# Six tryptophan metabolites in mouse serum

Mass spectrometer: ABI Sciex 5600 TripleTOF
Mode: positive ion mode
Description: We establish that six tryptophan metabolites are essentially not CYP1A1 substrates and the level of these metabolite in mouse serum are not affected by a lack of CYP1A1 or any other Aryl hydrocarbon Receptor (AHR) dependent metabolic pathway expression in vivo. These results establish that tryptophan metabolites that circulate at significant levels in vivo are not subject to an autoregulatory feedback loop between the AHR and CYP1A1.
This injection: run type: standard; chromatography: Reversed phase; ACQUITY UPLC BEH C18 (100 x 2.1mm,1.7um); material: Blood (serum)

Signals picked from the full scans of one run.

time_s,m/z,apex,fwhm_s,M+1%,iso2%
166,153.128,5.6e1,24,-,-
166,297.875,5.6e1,21,-,-
169,176.984,2.5e2,10,-,-
169,131.967,2.5e2,10,-,-
169,251.186,2.3e2,38,-,-
169,483.352,2.0e2,12,-,-
169,304.892,1.8e2,24,-,-
169,161.097,1.8e2,10,-,-
169,341.094,1.4e2,31,-,-
169,160.964,1.4e2,24,-,-
169,249.184,1.2e2,43,-,-
169,174.954,8.7e1,36,-,-
169,177.948,8.6e1,64,-,-
169,103.956,7.5e1,19,-,-
169,223.063,7.3e1,48,-,-
169,134.082,7.2e1,48,-,-
171,392.818,7.4e1,14,-,-
171,214.914,6.0e1,24,-,-
174,294.863,1.3e2,78,-,-
174,171.063,1.0e2,17,-,-
174,299.113,6.3e1,26,-,-
176,241.068,6.3e1,19,-,-
176,115.939,4.4e1,24,-,-
178,205.016,7.4e2,10,-,-
178,189.044,6.1e2,10,-,-
178,155.987,3.1e2,10,-,-
178,204.009,1.7e2,10,-,-
178,69.070,1.7e2,12,-,-
178,272.879,1.7e2,14,-,-
178,245.036,1.3e2,14,-,-
178,339.909,1.3e2,10,-,-
178,338.846,1.2e2,19,-,-
178,129.971,1.0e2,10,-,-
178,257.099,7.9e1,14,-,-
178,64.004,5.5e1,26,-,-
178,66.019,5.3e1,21,-,-
178,97.029,4.7e1,31,-,-
181,409.281,3.6e2,38,-,-
181,447.293,2.9e2,31,-,-
181,372.103,2.8e2,33,-,-
